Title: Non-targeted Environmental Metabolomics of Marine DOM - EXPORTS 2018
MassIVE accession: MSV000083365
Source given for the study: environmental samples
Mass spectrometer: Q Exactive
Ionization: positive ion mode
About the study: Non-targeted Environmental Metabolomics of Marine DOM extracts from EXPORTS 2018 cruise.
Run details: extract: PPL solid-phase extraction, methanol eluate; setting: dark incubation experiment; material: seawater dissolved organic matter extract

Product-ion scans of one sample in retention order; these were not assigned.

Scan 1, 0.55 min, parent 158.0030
<peaks>
125.0024 | 999
106.9919 | 544
97.0076 | 417
78.9972 | 122
</peaks>

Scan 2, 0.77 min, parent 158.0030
<peaks>
125.0026 | 999
106.9920 | 503
97.0077 | 407
84.9598 | 126
78.9972 | 93
</peaks>

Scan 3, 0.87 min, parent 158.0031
<peaks>
125.0026 | 999
106.9920 | 462
97.0077 | 400
78.9972 | 79
</peaks>

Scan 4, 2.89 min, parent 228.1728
<peaks>
210.1680 | 546
101.1153 | 909
100.1120 | 999
83.0856 | 43
</peaks>

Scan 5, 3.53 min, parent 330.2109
<peaks>
330.2090 | 64
298.1843 | 822
297.1811 | 57
242.1946 | 59
197.1730 | 999
196.1697 | 378
</peaks>

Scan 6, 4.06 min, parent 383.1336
<peaks>
383.1308 | 999
365.1701 | 289
365.1211 | 559
347.1495 | 356
347.1109 | 417
337.1287 | 378
319.1184 | 503
301.1442 | 304
301.1076 | 436
291.1216 | 246
273.1123 | 440
259.0965 | 316
255.1013 | 270
245.1177 | 295
231.1024 | 347
227.1069 | 266
213.0909 | 303
201.0904 | 245
</peaks>

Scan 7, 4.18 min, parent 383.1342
<peaks>
365.1703 | 441
365.1209 | 999
347.1504 | 506
347.1116 | 721
337.1288 | 481
319.1187 | 795
305.1031 | 437
301.1439 | 429
301.1075 | 653
291.1242 | 388
277.1081 | 393
273.1124 | 628
259.0967 | 417
257.1176 | 416
245.1180 | 396
231.1016 | 489
229.1229 | 438
203.1064 | 398
</peaks>

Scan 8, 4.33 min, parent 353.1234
<peaks>
353.1212 | 999
336.1459 | 219
335.1529 | 452
335.1134 | 375
321.1443 | 216
317.1393 | 375
317.1024 | 225
307.1186 | 269
289.1438 | 327
289.1083 | 394
271.1322 | 229
261.1132 | 220
247.0961 | 223
243.1379 | 209
243.1012 | 289
229.1227 | 217
215.1072 | 256
201.0907 | 216
</peaks>

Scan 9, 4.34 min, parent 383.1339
<peaks>
383.1313 | 999
366.1592 | 291
365.1674 | 313
365.1204 | 489
347.1445 | 283
347.1121 | 335
337.1288 | 339
329.1393 | 257
319.1550 | 257
319.1189 | 529
301.1439 | 260
301.1077 | 320
273.1125 | 343
259.0963 | 295
245.1175 | 253
231.1016 | 303
215.1066 | 218
213.0914 | 249
</peaks>

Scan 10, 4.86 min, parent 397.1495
<peaks>
397.1469 | 999
379.1353 | 657
361.1664 | 406
361.1269 | 482
351.1443 | 325
333.1700 | 316
333.1336 | 649
319.1187 | 338
315.1595 | 361
315.1227 | 459
301.1076 | 324
287.1283 | 435
273.1121 | 472
269.1173 | 324
255.1026 | 286
245.1175 | 338
241.1224 | 279
227.1076 | 288
</peaks>

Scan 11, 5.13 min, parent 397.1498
<peaks>
379.1845 | 548
379.1337 | 999
361.1700 | 524
361.1241 | 620
351.1453 | 563
333.1339 | 883
319.1181 | 607
315.1596 | 679
315.1225 | 725
301.1077 | 515
287.1280 | 660
273.1122 | 719
269.1177 | 530
245.1181 | 707
241.1237 | 547
227.1074 | 638
203.1072 | 536
145.1013 | 518
</peaks>

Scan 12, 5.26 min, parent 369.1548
<peaks>
369.1522 | 999
352.1441 | 313
351.1447 | 613
337.0945 | 558
334.1347 | 274
333.1334 | 559
323.1497 | 333
305.1385 | 614
291.1231 | 378
287.1278 | 522
277.1453 | 278
273.1125 | 393
259.1332 | 408
245.1173 | 414
231.1021 | 353
217.1223 | 288
203.1066 | 300
173.0965 | 280
</peaks>

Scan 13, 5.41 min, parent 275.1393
<peaks>
275.1412 | 999
258.1424 | 59
258.1124 | 121
247.1455 | 97
243.1134 | 45
230.1178 | 51
229.1233 | 58
215.1428 | 50
187.1114 | 63
180.1015 | 68
166.0864 | 136
155.0704 | 51
152.0706 | 250
136.0759 | 529
110.0602 | 714
108.0809 | 152
93.0701 | 85
91.0543 | 45
</peaks>

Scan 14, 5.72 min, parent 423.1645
<peaks>
423.1600 | 999
405.1494 | 226
387.1859 | 177
387.1357 | 147
377.1588 | 171
359.1866 | 122
359.1472 | 203
341.1389 | 121
327.1220 | 148
313.1440 | 165
299.1637 | 127
299.1278 | 132
295.1337 | 124
271.1331 | 129
257.1173 | 125
225.1272 | 121
119.0856 | 130
109.0648 | 120
</peaks>

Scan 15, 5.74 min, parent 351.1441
<peaks>
351.1417 | 999
333.1707 | 256
333.1338 | 313
315.1590 | 207
315.1231 | 122
305.1386 | 218
287.1640 | 211
287.1280 | 206
269.1532 | 133
259.1335 | 153
245.1167 | 180
241.1223 | 158
217.1219 | 121
213.1277 | 109
201.1276 | 118
199.1119 | 133
171.1166 | 133
157.1014 | 121
</peaks>

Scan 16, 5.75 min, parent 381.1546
<peaks>
381.1522 | 999
363.1818 | 226
363.1433 | 328
345.1704 | 248
345.1330 | 276
335.1488 | 263
317.1751 | 178
317.1385 | 336
299.1640 | 222
299.1282 | 318
289.1438 | 188
285.1125 | 166
275.1280 | 182
271.1330 | 232
257.1173 | 233
243.1373 | 162
229.1229 | 253
211.1120 | 160
</peaks>

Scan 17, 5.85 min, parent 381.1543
<peaks>
381.1520 | 999
363.1816 | 168
363.1438 | 266
345.1700 | 205
345.1333 | 133
335.1495 | 154
327.1602 | 113
317.1746 | 163
317.1386 | 229
303.1592 | 118
303.1232 | 138
299.1644 | 150
299.1279 | 126
289.1438 | 122
257.1174 | 135
243.1388 | 115
229.1228 | 134
215.1069 | 117
</peaks>

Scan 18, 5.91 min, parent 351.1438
<peaks>
351.1419 | 999
333.1703 | 192
333.1331 | 195
315.1592 | 200
305.1384 | 170
287.1642 | 139
287.1282 | 183
273.1479 | 103
269.1526 | 118
259.1328 | 131
245.1168 | 108
241.1221 | 125
227.1425 | 108
227.1073 | 106
203.1069 | 109
199.1120 | 127
171.1172 | 111
157.1011 | 101
</peaks>

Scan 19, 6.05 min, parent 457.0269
<peaks>
439.1754 | 468
404.1797 | 685
245.0841 | 601
220.9551 | 999
187.0754 | 474
179.0703 | 573
177.0920 | 439
163.0754 | 467
139.0307 | 505
137.0605 | 931
123.0806 | 561
111.0443 | 450
109.0649 | 723
99.0440 | 563
97.0651 | 453
95.0492 | 613
89.0423 | 551
83.0494 | 673
</peaks>

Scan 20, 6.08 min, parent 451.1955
<peaks>
451.2010 | 999
433.1907 | 121
415.1764 | 79
391.1751 | 82
387.1817 | 82
369.1699 | 89
359.1510 | 65
355.1539 | 71
327.1599 | 66
281.1527 | 68
267.1377 | 57
161.0963 | 66
151.0756 | 60
133.1014 | 60
109.0650 | 61
107.0856 | 63
95.0856 | 74
81.0701 | 57
</peaks>

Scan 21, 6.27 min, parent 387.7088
<peaks>
371.1695 | 384
353.1605 | 999
347.1469 | 493
335.1490 | 667
325.1657 | 499
321.1346 | 579
307.1546 | 733
303.1223 | 363
293.1380 | 503
275.1281 | 539
247.1338 | 468
233.1176 | 349
119.0855 | 368
117.0547 | 923
109.0651 | 426
107.0857 | 373
97.0649 | 382
95.0856 | 338
</peaks>

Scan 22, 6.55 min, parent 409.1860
<peaks>
409.1834 | 999
391.1749 | 307
373.1638 | 220
359.1480 | 121
345.1699 | 169
331.1523 | 171
327.1590 | 176
313.1432 | 133
303.1585 | 130
299.1644 | 158
285.1489 | 123
271.1331 | 128
243.1381 | 119
237.1104 | 140
145.1013 | 132
119.0857 | 134
109.0650 | 137
107.0859 | 150
</peaks>

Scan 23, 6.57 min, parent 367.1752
<peaks>
367.1732 | 999
350.1660 | 146
349.1648 | 288
331.1541 | 222
321.1702 | 133
307.1542 | 146
303.1592 | 246
289.1438 | 199
285.1490 | 177
271.1332 | 168
257.1543 | 154
247.1325 | 133
243.1382 | 179
229.1219 | 130
157.1009 | 148
145.1012 | 133
107.0856 | 151
95.0857 | 129
</peaks>

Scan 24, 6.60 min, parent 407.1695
<peaks>
407.1677 | 999
389.2023 | 129
389.1514 | 139
375.1413 | 76
371.1902 | 74
371.1490 | 64
343.1518 | 78
329.1379 | 66
325.1791 | 87
269.1537 | 66
255.1382 | 67
161.0967 | 74
145.1014 | 70
135.0803 | 64
133.1014 | 66
121.1013 | 63
109.0650 | 63
93.0700 | 63
</peaks>

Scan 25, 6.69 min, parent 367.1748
<peaks>
367.1731 | 999
349.1640 | 194
331.1538 | 120
303.1591 | 131
289.1436 | 139
285.1487 | 96
277.1437 | 161
271.1329 | 87
257.1537 | 126
245.1174 | 86
243.1386 | 106
173.0962 | 87
171.1168 | 94
159.1170 | 105
135.0804 | 88
119.0856 | 91
109.0647 | 86
107.0855 | 159
</peaks>

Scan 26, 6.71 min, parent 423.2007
<peaks>
406.1918 | 468
405.1953 | 999
405.1511 | 610
387.1811 | 505
363.1798 | 563
359.1849 | 786
345.1706 | 492
341.1743 | 678
327.1601 | 611
299.1650 | 622
215.1068 | 524
183.1168 | 494
171.1169 | 469
121.1014 | 538
119.0857 | 486
109.0648 | 605
107.0856 | 690
93.0701 | 528
</peaks>

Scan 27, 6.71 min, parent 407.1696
<peaks>
407.1674 | 999
389.2032 | 115
389.1530 | 177
375.1436 | 68
371.1854 | 85
343.1906 | 69
343.1537 | 118
297.1485 | 69
283.1688 | 82
255.1376 | 71
199.1116 | 66
197.1325 | 67
171.1172 | 83
157.1012 | 85
119.0856 | 86
109.0649 | 78
107.0853 | 66
95.0491 | 64
</peaks>

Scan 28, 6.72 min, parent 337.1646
<peaks>
337.1626 | 999
319.1534 | 357
301.1433 | 220
291.2164 | 153
291.1589 | 233
277.1433 | 157
273.1483 | 319
261.1240 | 315
259.1327 | 167
255.1381 | 165
245.1540 | 207
231.1381 | 195
217.1220 | 154
185.1324 | 178
171.1169 | 172
159.1169 | 159
138.0661 | 167
107.0855 | 154
</peaks>

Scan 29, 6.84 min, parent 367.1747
<peaks>
367.1726 | 999
350.1665 | 112
349.1635 | 169
332.1561 | 91
331.1536 | 132
321.1695 | 102
303.1584 | 171
289.1432 | 138
285.1484 | 108
271.1318 | 117
257.1535 | 86
243.1381 | 138
237.1103 | 123
229.1231 | 116
187.1120 | 105
171.1169 | 91
157.1016 | 98
107.0855 | 87
</peaks>

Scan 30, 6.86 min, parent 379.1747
<peaks>
379.1731 | 999
362.1651 | 109
361.1643 | 266
343.1539 | 155
333.1694 | 113
319.1535 | 163
315.1594 | 185
301.1432 | 136
297.1479 | 129
287.1638 | 99
283.1324 | 105
273.1485 | 107
255.1383 | 154
241.1219 | 88
231.1375 | 92
175.1118 | 87
161.0960 | 95
119.0856 | 90
</peaks>

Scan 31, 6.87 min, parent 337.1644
<peaks>
337.1625 | 999
319.1904 | 136
319.1536 | 358
301.1803 | 135
301.1432 | 212
291.1589 | 192
277.1436 | 152
273.1486 | 288
259.1332 | 214
245.1536 | 150
231.1383 | 150
217.1227 | 142
171.1170 | 158
159.1169 | 155
157.1012 | 134
145.1009 | 127
145.0859 | 129
107.0857 | 138
</peaks>

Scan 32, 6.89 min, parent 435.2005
<peaks>
417.1931 | 999
417.1491 | 604
399.1795 | 633
371.1855 | 805
353.1747 | 760
187.1121 | 532
177.0908 | 643
157.1010 | 594
145.1014 | 631
135.0803 | 617
123.0801 | 584
121.1008 | 542
121.0649 | 760
119.0855 | 788
109.0648 | 706
95.0856 | 585
95.0492 | 581
83.0492 | 650
</peaks>

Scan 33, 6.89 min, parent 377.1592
<peaks>
377.1571 | 999
359.1863 | 107
359.1483 | 439
345.1329 | 76
341.1751 | 66
341.1378 | 87
331.1541 | 87
315.1594 | 99
313.1806 | 66
313.1434 | 132
303.1226 | 78
285.1486 | 69
285.1122 | 77
273.1466 | 80
271.1327 | 86
257.1179 | 160
243.1013 | 123
171.1171 | 86
</peaks>

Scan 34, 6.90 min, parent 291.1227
<peaks>
291.1211 | 800
273.1486 | 145
259.0959 | 210
245.1537 | 103
245.1175 | 294
231.1373 | 105
231.1013 | 246
217.0860 | 271
213.0910 | 186
205.0975 | 265
197.0807 | 102
189.0910 | 133
185.0960 | 100
171.0803 | 136
135.0804 | 264
123.0441 | 208
121.0648 | 102
121.0284 | 999
</peaks>

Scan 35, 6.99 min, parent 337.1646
<peaks>
337.1628 | 999
319.1899 | 141
319.1543 | 578
301.1434 | 203
291.1593 | 181
273.1488 | 309
259.1330 | 935
255.1385 | 113
245.1542 | 151
231.1380 | 223
217.1226 | 122
213.1277 | 270
173.0968 | 115
171.1167 | 126
157.1016 | 117
119.0858 | 117
109.1015 | 117
107.0856 | 157
</peaks>

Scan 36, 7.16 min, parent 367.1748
<peaks>
367.1783 | 999
350.1660 | 216
349.2030 | 211
349.1627 | 226
332.1569 | 303
331.1907 | 269
331.1534 | 227
303.1592 | 209
289.1434 | 270
271.1333 | 230
237.1101 | 435
229.1223 | 216
201.1274 | 215
159.1165 | 249
137.0578 | 292
133.1018 | 218
123.0416 | 339
107.0857 | 220
</peaks>

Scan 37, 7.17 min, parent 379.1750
<peaks>
379.1729 | 999
361.2022 | 110
361.1640 | 248
343.1511 | 140
333.1699 | 184
315.1592 | 166
301.1437 | 132
297.1486 | 102
283.1328 | 122
255.1383 | 108
241.1224 | 129
171.1171 | 121
159.1168 | 103
145.1010 | 101
123.0804 | 106
107.0857 | 132
95.0857 | 109
93.0700 | 108
</peaks>

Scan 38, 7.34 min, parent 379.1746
<peaks>
379.1728 | 999
362.1674 | 110
361.2011 | 104
361.1616 | 206
347.1480 | 102
343.1840 | 131
343.1571 | 137
333.1696 | 115
315.1589 | 151
301.1438 | 121
297.1483 | 106
269.1541 | 108
185.1332 | 102
171.1171 | 115
157.1010 | 125
133.1011 | 126
119.0856 | 111
109.0650 | 110
</peaks>

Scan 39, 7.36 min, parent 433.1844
<peaks>
433.1799 | 999
415.2119 | 69
415.1678 | 105
401.1573 | 59
389.1922 | 55
371.1811 | 60
369.2050 | 59
197.1320 | 55
173.0950 | 64
159.1157 | 62
133.1012 | 55
123.0800 | 59
121.1007 | 80
119.0849 | 67
109.1010 | 53
109.0642 | 64
97.0645 | 86
95.0488 | 58
</peaks>

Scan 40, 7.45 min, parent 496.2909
<peaks>
496.2942 | 874
478.2823 | 327
449.2537 | 999
431.2440 | 385
283.1544 | 259
265.1438 | 300
247.1336 | 374
229.1227 | 196
219.1383 | 230
149.0962 | 403
131.0858 | 465
121.1012 | 257
121.0650 | 224
119.0859 | 178
111.0442 | 192
97.0652 | 171
93.0701 | 278
91.0542 | 184
</peaks>

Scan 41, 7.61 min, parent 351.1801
<peaks>
351.1784 | 999
333.1697 | 286
319.1538 | 119
315.1590 | 138
305.1760 | 128
293.1365 | 303
291.1583 | 126
287.1644 | 230
273.1487 | 168
269.1537 | 158
245.1539 | 148
231.1377 | 119
171.1169 | 117
145.1018 | 121
133.1009 | 128
119.0856 | 173
107.0857 | 128
95.0857 | 142
</peaks>

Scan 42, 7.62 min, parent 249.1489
<peaks>
231.1382 | 548
221.1175 | 366
207.1385 | 377
203.1434 | 655
203.1064 | 426
189.1274 | 702
189.0910 | 400
175.1115 | 326
175.0756 | 380
165.0549 | 443
161.1325 | 411
161.0962 | 370
147.0806 | 898
133.1012 | 367
119.0856 | 721
109.1013 | 999
95.0492 | 638
83.0494 | 350
</peaks>

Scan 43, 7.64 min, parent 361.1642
<peaks>
361.1622 | 999
343.1913 | 80
343.1537 | 107
325.1436 | 47
315.1950 | 47
315.1587 | 85
297.1850 | 47
297.1483 | 54
269.1536 | 47
161.0964 | 48
157.1011 | 51
133.1010 | 40
121.1013 | 41
119.0858 | 57
109.0649 | 75
107.0856 | 60
97.0649 | 47
95.0856 | 46
</peaks>

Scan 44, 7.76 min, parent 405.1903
<peaks>
405.1886 | 999
387.2191 | 51
387.1787 | 78
373.1624 | 41
369.2074 | 39
369.1684 | 44
341.1747 | 61
183.1170 | 43
163.0757 | 42
159.1160 | 39
157.1014 | 47
135.0806 | 43
123.0806 | 46
121.1013 | 47
109.0646 | 40
107.0857 | 42
99.0441 | 40
97.0649 | 52
</peaks>

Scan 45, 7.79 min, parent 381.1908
<peaks>
381.1947 | 999
364.1833 | 237
363.1830 | 304
346.1733 | 231
345.1695 | 241
303.1594 | 234
289.1440 | 262
285.1477 | 196
237.1106 | 204
209.0788 | 271
193.0841 | 275
123.0421 | 210
121.1013 | 207
119.0857 | 235
109.0650 | 218
107.0857 | 209
95.0493 | 195
93.0700 | 189
</peaks>

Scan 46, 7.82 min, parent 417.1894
<peaks>
417.1897 | 999
399.1786 | 90
331.2754 | 63
261.1306 | 121
157.1014 | 54
147.0805 | 58
145.1014 | 68
137.0578 | 65
123.0806 | 77
123.0421 | 97
121.1016 | 74
109.1013 | 56
109.0650 | 78
107.0856 | 63
97.0652 | 56
93.0699 | 74
83.0495 | 63
81.0700 | 70
</peaks>

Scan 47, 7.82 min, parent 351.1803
<peaks>
351.1780 | 999
333.2066 | 179
333.1690 | 289
315.1591 | 160
305.1744 | 172
301.1433 | 117
293.1364 | 260
291.1584 | 145
287.1639 | 169
273.1487 | 125
259.1697 | 121
255.1377 | 129
231.1378 | 151
171.1166 | 145
159.1169 | 150
123.0804 | 131
119.0855 | 124
107.0855 | 124
</peaks>

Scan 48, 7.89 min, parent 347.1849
<peaks>
347.1835 | 999
329.1741 | 219
315.1598 | 77
311.1643 | 82
301.1801 | 85
287.1642 | 70
283.1696 | 78
269.1536 | 74
241.1222 | 50
173.0966 | 51
161.0962 | 56
157.1014 | 51
135.0805 | 48
133.1013 | 47
123.0803 | 51
107.0857 | 67
97.0650 | 58
95.0856 | 52
</peaks>

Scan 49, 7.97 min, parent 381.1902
<peaks>
381.1880 | 999
364.1839 | 202
349.1654 | 188
346.1733 | 224
345.1694 | 190
303.1599 | 183
300.1176 | 187
257.1539 | 184
240.0955 | 185
209.0793 | 353
195.1006 | 187
193.0846 | 369
187.1116 | 212
171.1167 | 187
123.0422 | 319
109.0649 | 243
107.0858 | 187
95.0857 | 229
</peaks>

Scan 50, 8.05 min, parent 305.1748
<peaks>
305.1727 | 999
287.1644 | 262
269.1533 | 112
259.1696 | 161
245.1543 | 165
245.1171 | 110
227.1429 | 131
221.1540 | 109
199.1486 | 113
189.0906 | 107
185.1328 | 113
171.1167 | 117
159.1170 | 122
151.0755 | 224
145.1017 | 122
133.1012 | 112
109.0649 | 185
107.0855 | 146
</peaks>

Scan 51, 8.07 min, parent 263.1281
<peaks>
263.1263 | 566
249.1127 | 48
245.1537 | 63
245.1160 | 58
231.1018 | 291
217.1226 | 272
203.1067 | 358
185.0963 | 999
167.0857 | 414
159.1171 | 49
157.1214 | 59
157.1015 | 231
143.0857 | 389
141.0700 | 114
129.0700 | 337
121.1013 | 53
</peaks>

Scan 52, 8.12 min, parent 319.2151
<peaks>
301.1801 | 999
301.1440 | 664
283.1693 | 521
273.1518 | 487
259.9478 | 501
259.1693 | 455
259.1333 | 514
241.1590 | 481
232.1101 | 454
198.1490 | 609
173.1326 | 439
157.1016 | 467
145.1013 | 469
123.0805 | 478
119.0858 | 437
109.1012 | 458
97.0650 | 468
95.0857 | 571
</peaks>

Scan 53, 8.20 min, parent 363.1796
<peaks>
363.1780 | 999
345.2065 | 116
345.1690 | 209
331.1530 | 115
327.1582 | 116
317.1743 | 86
303.1592 | 107
299.1644 | 96
285.1491 | 120
271.1693 | 86
149.0962 | 84
145.1012 | 90
135.0805 | 94
123.0804 | 105
121.1012 | 81
109.0647 | 111
107.0855 | 94
95.0855 | 85
</peaks>

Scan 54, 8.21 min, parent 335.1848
<peaks>
335.1835 | 999
317.1741 | 232
303.1592 | 105
299.1643 | 117
289.1797 | 137
275.1642 | 133
275.1268 | 94
271.1692 | 157
267.0977 | 166
257.1543 | 124
171.1169 | 102
159.1166 | 102
151.0751 | 94
123.0806 | 107
119.0854 | 90
109.0650 | 109
107.0854 | 92
95.0855 | 91
</peaks>

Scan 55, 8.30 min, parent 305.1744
<peaks>
305.1715 | 999
287.2000 | 103
287.1638 | 292
269.1535 | 122
259.1696 | 160
245.1539 | 147
227.1423 | 117
227.1062 | 110
203.1062 | 249
199.1486 | 124
187.1122 | 108
185.1328 | 110
161.0957 | 111
159.1169 | 114
133.1011 | 109
119.0853 | 110
109.1010 | 124
107.0855 | 122
</peaks>

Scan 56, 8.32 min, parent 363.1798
<peaks>
363.1779 | 999
345.2059 | 90
345.1690 | 133
331.1520 | 90
317.1744 | 87
303.8978 | 120
299.1642 | 150
285.1474 | 73
275.1617 | 71
257.1542 | 68
171.1167 | 72
149.0962 | 72
121.1014 | 74
119.0855 | 71
99.0441 | 74
97.0649 | 68
93.0699 | 69
90.9768 | 69
</peaks>

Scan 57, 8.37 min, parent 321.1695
<peaks>
321.1678 | 999
303.1952 | 116
303.1586 | 210
289.1446 | 95
275.1642 | 137
261.1482 | 91
257.1893 | 91
243.1372 | 133
233.1531 | 88
215.1420 | 96
201.1270 | 106
173.1328 | 101
173.0960 | 89
159.1167 | 122
119.0852 | 103
109.0647 | 96
107.0856 | 93
95.0855 | 117
</peaks>

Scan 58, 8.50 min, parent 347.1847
<peaks>
347.1828 | 999
329.2112 | 64
329.1743 | 156
315.1595 | 87
311.1637 | 99
301.1781 | 93
287.1634 | 60
283.1686 | 107
269.1538 | 85
213.1281 | 57
199.1116 | 61
171.1169 | 58
145.1009 | 70
133.1014 | 58
123.0803 | 65
109.0649 | 78
97.0649 | 59
95.0855 | 76
</peaks>

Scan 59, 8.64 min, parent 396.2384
<peaks>
396.2408 | 610
379.1711 | 206
378.2271 | 146
361.2006 | 223
347.1856 | 999
329.1741 | 134
229.1223 | 133
221.1534 | 161
165.0915 | 339
159.1168 | 212
139.1118 | 156
123.0807 | 150
121.1011 | 266
99.0442 | 182
97.0648 | 195
95.0855 | 215
95.0492 | 230
83.0493 | 380
</peaks>

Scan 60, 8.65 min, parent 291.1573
<peaks>
291.1570 | 999
273.1847 | 105
273.1489 | 98
245.1523 | 44
231.1381 | 61
227.1069 | 41
215.1427 | 46
199.1114 | 69
189.1272 | 43
175.1115 | 43
171.1167 | 61
157.1011 | 44
123.0804 | 50
121.1011 | 45
119.0855 | 41
111.0805 | 42
95.0856 | 59
93.0699 | 41
</peaks>

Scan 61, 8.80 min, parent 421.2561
<peaks>
421.2623 | 999
315.1570 | 37
193.0840 | 49
189.1271 | 36
157.1009 | 31
137.0961 | 35
135.0804 | 36
123.0803 | 60
121.0642 | 32
119.0855 | 34
113.0598 | 40
109.1013 | 53
109.0650 | 33
107.0854 | 46
99.0441 | 47
97.0648 | 56
95.0855 | 39
81.0701 | 40
</peaks>

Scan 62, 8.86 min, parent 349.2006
<peaks>
349.1988 | 999
331.1908 | 222
313.1799 | 152
303.1955 | 129
285.1849 | 196
275.1642 | 103
271.1698 | 117
257.1534 | 166
221.1166 | 112
219.1016 | 118
211.1486 | 100
203.1060 | 101
193.0858 | 99
173.0963 | 90
119.0855 | 108
109.1011 | 82
107.0855 | 83
95.0855 | 112
</peaks>

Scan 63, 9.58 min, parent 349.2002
<peaks>
349.1964 | 999
331.1904 | 179
313.1789 | 154
303.1958 | 160
264.0967 | 87
151.1123 | 131
149.0959 | 114
133.1010 | 96
123.1168 | 91
123.0801 | 107
121.1014 | 92
119.0854 | 75
109.1013 | 95
107.0858 | 110
97.0647 | 82
95.0855 | 86
93.0699 | 92
81.0701 | 73
</peaks>

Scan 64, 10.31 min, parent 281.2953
<peaks>
281.2952 | 999
263.1432 | 480
235.1120 | 34
175.0754 | 528
</peaks>

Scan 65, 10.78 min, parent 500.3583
<peaks>
500.3629 | 999
455.8286 | 76
238.1145 | 78
226.9529 | 70
218.7688 | 87
158.9641 | 81
140.8684 | 62
123.1168 | 106
123.0802 | 160
123.0415 | 206
117.0548 | 209
113.0598 | 73
109.1013 | 152
107.0854 | 62
99.0442 | 75
95.0857 | 135
90.9768 | 136
</peaks>

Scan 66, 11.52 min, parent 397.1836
<peaks>
397.1810 | 967
323.1452 | 121
267.1210 | 224
237.1102 | 503
223.0941 | 90
211.0927 | 64
209.0786 | 999
207.0996 | 209
195.0983 | 84
193.0837 | 281
181.0828 | 70
179.0678 | 128
177.0880 | 73
163.0728 | 57
137.0574 | 178
123.0800 | 63
123.0417 | 529
121.0622 | 78
</peaks>

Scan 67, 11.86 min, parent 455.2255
<peaks>
455.2221 | 619
414.2701 | 999
325.1624 | 122
295.1518 | 209
267.1207 | 283
251.1248 | 151
237.1101 | 269
235.1302 | 98
223.0945 | 113
209.0786 | 380
197.0789 | 123
195.0995 | 171
193.0841 | 241
181.0838 | 131
179.0682 | 128
137.0574 | 170
123.0417 | 642
121.0627 | 98
</peaks>

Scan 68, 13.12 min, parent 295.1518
<peaks>
295.1519 | 775
248.9297 | 136
237.1099 | 698
230.9191 | 49
226.9517 | 84
195.0992 | 260
181.0837 | 42
179.0680 | 254
158.9642 | 419
123.0417 | 243
90.9767 | 999
80.9480 | 110
</peaks>

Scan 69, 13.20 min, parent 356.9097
<peaks>
288.9223 | 328
220.9348 | 690
90.9767 | 999
</peaks>

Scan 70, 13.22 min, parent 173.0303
<peaks>
173.0302 | 42
150.0143 | 999
149.9405 | 124
132.0036 | 198
131.9298 | 40
122.0193 | 617
99.0033 | 111
90.9033 | 43
</peaks>

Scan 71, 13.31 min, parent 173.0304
<peaks>
150.0143 | 999
149.9406 | 158
132.0037 | 177
131.9298 | 51
122.0193 | 584
99.0033 | 106
90.9033 | 62
</peaks>

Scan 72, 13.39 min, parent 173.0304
<peaks>
150.0143 | 999
149.9406 | 276
132.0037 | 175
131.9299 | 80
122.0194 | 608
99.0034 | 104
90.9033 | 98
</peaks>
